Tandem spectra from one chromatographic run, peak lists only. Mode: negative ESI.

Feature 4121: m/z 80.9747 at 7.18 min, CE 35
m_z = np.array([52.5419, 55.7677, 59.9381, 64.6459, 65.3742, 74.4978, 78.0744])
intensity = np.array([98, 96, 100, 92, 99, 94, 94])

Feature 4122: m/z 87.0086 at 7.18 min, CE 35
m_z = np.array([50.1396, 72.2021, 77.5140])
intensity = np.array([88, 100, 98])

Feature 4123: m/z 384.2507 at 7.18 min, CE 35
m_z = np.array([61.9880, 64.9047, 68.0231, 92.9196, 112.9853, 116.0898, 136.9831, 151.9424, 164.0117, 165.1600, 180.9729, 220.7484, 338.2444])
intensity = np.array([15, 5, 6, 8, 100, 7, 6, 6, 7, 6, 11, 6, 19])

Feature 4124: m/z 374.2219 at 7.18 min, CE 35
m_z = np.array([59.0634, 61.9879, 102.9565, 112.9851, 204.7640, 235.0770, 255.0887])
intensity = np.array([17, 27, 100, 24, 21, 19, 27])

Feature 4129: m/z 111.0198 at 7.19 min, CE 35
m_z = np.array([59.7293, 75.4251, 78.1625, 87.3636])
intensity = np.array([95, 92, 100, 94])

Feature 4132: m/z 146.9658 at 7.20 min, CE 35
m_z = np.array([61.9881])
intensity = np.array([100])

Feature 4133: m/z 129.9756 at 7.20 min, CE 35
m_z = np.array([61.9881])
intensity = np.array([100])

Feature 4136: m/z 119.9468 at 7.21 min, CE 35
m_z = np.array([61.9881, 62.3523, 65.2142, 72.2691, 94.6975])
intensity = np.array([100, 6, 6, 6, 6])

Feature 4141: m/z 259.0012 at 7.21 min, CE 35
m_z = np.array([58.9585, 61.9880, 79.8891, 102.9185, 102.9485, 146.9380, 146.9602, 154.9922, 174.9981, 202.9309, 204.8120])
intensity = np.array([18, 37, 16, 18, 100, 58, 19, 87, 41, 18, 16])

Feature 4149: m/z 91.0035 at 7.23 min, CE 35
m_z = np.array([58.8171, 66.0361, 67.9684])
intensity = np.array([86, 100, 86])

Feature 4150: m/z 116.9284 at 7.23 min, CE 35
m_z = np.array([52.9832, 73.0290, 99.9255, 116.9282])
intensity = np.array([5, 16, 100, 68])

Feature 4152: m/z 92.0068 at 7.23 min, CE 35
m_z = np.array([52.4920, 57.2643, 59.4564, 81.3820, 83.5516, 85.3175])
intensity = np.array([94, 74, 100, 78, 83, 76])

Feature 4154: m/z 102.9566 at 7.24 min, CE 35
m_z = np.array([50.4061, 50.4564, 56.8406, 57.3283, 58.8995, 80.1895, 88.4667])
intensity = np.array([85, 91, 96, 100, 98, 85, 92])

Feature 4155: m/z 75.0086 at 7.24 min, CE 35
m_z = np.array([50.1970, 75.0084])
intensity = np.array([18, 100])

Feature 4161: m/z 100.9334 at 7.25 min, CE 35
m_z = np.array([51.3256, 63.2461, 66.1582, 71.2533, 76.9058, 83.3901, 84.0185, 95.4312])
intensity = np.array([74, 78, 85, 100, 86, 93, 86, 80])

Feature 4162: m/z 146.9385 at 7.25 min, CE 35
m_z = np.array([61.9881])
intensity = np.array([100])

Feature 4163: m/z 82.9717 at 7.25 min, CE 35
m_z = np.array([50.5142, 55.5374, 58.1739, 65.4879])
intensity = np.array([80, 100, 81, 84])

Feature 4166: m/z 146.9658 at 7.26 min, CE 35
m_z = np.array([61.9881])
intensity = np.array([100])

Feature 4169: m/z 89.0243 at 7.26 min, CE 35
m_z = np.array([51.0284, 67.1451, 69.5597, 75.6213, 89.0242])
intensity = np.array([16, 14, 14, 13, 100])

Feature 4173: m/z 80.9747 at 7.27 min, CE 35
m_z = np.array([54.8125, 59.6163, 64.2416])
intensity = np.array([100, 98, 98])

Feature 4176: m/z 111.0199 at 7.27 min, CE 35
m_z = np.array([52.9530, 71.0679, 101.0381, 106.0303, 111.0197])
intensity = np.array([79, 73, 85, 85, 100])

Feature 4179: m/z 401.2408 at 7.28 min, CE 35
m_z = np.array([59.0432, 61.9880, 112.9851, 129.9753, 316.8563, 330.0994, 377.1098])
intensity = np.array([8, 100, 27, 82, 9, 9, 9])

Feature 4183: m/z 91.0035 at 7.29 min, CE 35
m_z = np.array([61.0949, 64.6380, 72.4376, 88.7633])
intensity = np.array([77, 83, 100, 84])

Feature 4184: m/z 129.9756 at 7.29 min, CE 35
m_z = np.array([61.9881])
intensity = np.array([100])

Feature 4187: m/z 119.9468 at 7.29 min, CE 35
m_z = np.array([50.5373, 59.9674, 61.9881, 83.2544, 87.4322, 93.6639])
intensity = np.array([6, 7, 100, 6, 6, 6])

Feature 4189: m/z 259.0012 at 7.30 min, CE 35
m_z = np.array([61.9879, 102.9484, 141.0900, 146.9381, 154.9923, 174.9980])
intensity = np.array([60, 100, 18, 58, 96, 57])

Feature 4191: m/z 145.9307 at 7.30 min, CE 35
m_z = np.array([52.7946, 61.9881, 63.2460, 65.4608, 65.5205, 65.5288, 70.5102, 79.1829, 79.5041, 85.8121, 88.7640, 95.3317, 127.2165, 128.8839, 129.0887])
intensity = np.array([22, 100, 21, 20, 20, 21, 26, 20, 20, 25, 19, 19, 23, 23, 21])

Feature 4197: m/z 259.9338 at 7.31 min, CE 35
m_z = np.array([53.9917, 59.8908, 61.9881, 78.9537, 81.9347, 100.8840, 154.9920, 163.9509, 168.0289, 191.9457])
intensity = np.array([11, 12, 100, 13, 14, 13, 16, 21, 14, 39])

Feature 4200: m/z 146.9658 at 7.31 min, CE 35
m_z = np.array([61.9881])
intensity = np.array([100])

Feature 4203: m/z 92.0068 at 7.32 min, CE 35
m_z = np.array([50.4533, 77.4935, 85.9089])
intensity = np.array([100, 70, 72])

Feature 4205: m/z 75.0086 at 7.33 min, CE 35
m_z = np.array([52.5554, 56.4369, 68.5208, 70.0222, 75.0085, 75.0105])
intensity = np.array([20, 20, 17, 22, 100, 19])

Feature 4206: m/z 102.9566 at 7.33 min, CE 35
m_z = np.array([50.2517, 51.4600, 53.0917, 97.6656, 99.0996])
intensity = np.array([99, 98, 92, 100, 91])

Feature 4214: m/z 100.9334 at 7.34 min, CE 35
m_z = np.array([50.7288, 50.7737, 58.1182, 59.3447, 62.5731, 63.9620, 72.8604, 84.0648, 95.2409])
intensity = np.array([99, 71, 83, 87, 71, 71, 100, 72, 71])

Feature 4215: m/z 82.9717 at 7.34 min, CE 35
m_z = np.array([57.3742, 64.0073, 72.1509, 72.4995, 73.1063, 73.5680, 75.5955, 80.6424])
intensity = np.array([91, 87, 95, 99, 90, 85, 95, 100])

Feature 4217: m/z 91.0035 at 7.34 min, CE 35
m_z = np.array([50.6113, 55.6398, 61.6842, 62.9391, 71.2612, 80.1545, 81.3932, 84.7285])
intensity = np.array([82, 82, 87, 86, 85, 83, 100, 83])

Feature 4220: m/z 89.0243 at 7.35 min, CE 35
m_z = np.array([65.0317, 66.9961, 74.9235, 82.9442, 89.0241])
intensity = np.array([14, 16, 15, 15, 100])

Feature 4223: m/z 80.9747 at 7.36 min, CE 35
m_z = np.array([51.4597, 55.5873, 62.6841, 68.5173])
intensity = np.array([72, 100, 81, 88])

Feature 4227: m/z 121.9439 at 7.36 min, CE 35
m_z = np.array([61.9881, 74.0591, 89.1019, 90.0602, 94.0295, 106.9675])
intensity = np.array([100, 17, 21, 17, 21, 17])

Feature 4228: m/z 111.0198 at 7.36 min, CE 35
m_z = np.array([56.0697, 60.7241, 62.6171, 63.4927, 72.1500, 83.5467, 105.4634])
intensity = np.array([85, 94, 89, 100, 86, 83, 98])

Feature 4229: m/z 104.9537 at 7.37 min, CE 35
m_z = np.array([51.9166, 54.6422, 58.1044, 75.3738, 77.5965, 81.9680, 89.7388, 95.8051, 96.2738, 99.3739])
intensity = np.array([83, 78, 82, 77, 93, 86, 76, 81, 82, 100])

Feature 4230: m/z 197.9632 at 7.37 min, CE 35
m_z = np.array([61.9881, 71.1040, 129.9752, 160.9871])
intensity = np.array([100, 3, 4, 3])

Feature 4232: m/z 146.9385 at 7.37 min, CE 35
m_z = np.array([61.9881])
intensity = np.array([100])

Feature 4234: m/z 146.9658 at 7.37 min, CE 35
m_z = np.array([61.9881])
intensity = np.array([100])

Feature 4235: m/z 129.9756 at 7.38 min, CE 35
m_z = np.array([61.9881])
intensity = np.array([100])

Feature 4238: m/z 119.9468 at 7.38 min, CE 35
m_z = np.array([50.8983, 61.9881, 66.1025, 66.4997, 80.3768, 81.8205, 92.1996])
intensity = np.array([6, 100, 6, 5, 5, 6, 6])

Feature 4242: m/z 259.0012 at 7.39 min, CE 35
m_z = np.array([61.9881, 63.9894, 67.0178, 81.1103, 102.9484, 146.9381, 146.9609, 154.9924, 174.9984, 191.9456, 221.8435])
intensity = np.array([80, 16, 19, 16, 81, 85, 20, 100, 87, 23, 17])

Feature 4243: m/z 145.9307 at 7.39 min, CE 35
m_z = np.array([58.5168, 61.7320, 61.9879, 62.9118, 128.0223])
intensity = np.array([23, 26, 100, 22, 25])

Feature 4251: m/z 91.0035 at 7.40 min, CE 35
m_z = np.array([64.3908])
intensity = np.array([100])

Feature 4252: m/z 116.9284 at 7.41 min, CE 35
m_z = np.array([61.9263, 73.0290, 99.9255, 102.1059, 116.9282])
intensity = np.array([5, 24, 100, 6, 73])

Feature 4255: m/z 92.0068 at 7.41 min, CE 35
m_z = np.array([53.1670, 57.8906, 69.9833, 83.5226])
intensity = np.array([100, 95, 96, 92])

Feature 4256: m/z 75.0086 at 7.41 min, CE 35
m_z = np.array([65.4617, 68.9014, 75.0083])
intensity = np.array([26, 30, 100])

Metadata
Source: Vibrio cholerae
Instrument: Thermo Fusion Orbitrap
This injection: method: rp neg; material: bacterial cells; strain: N16961 background; factor: mutanat; sample source: Bacterial origin
Dataset: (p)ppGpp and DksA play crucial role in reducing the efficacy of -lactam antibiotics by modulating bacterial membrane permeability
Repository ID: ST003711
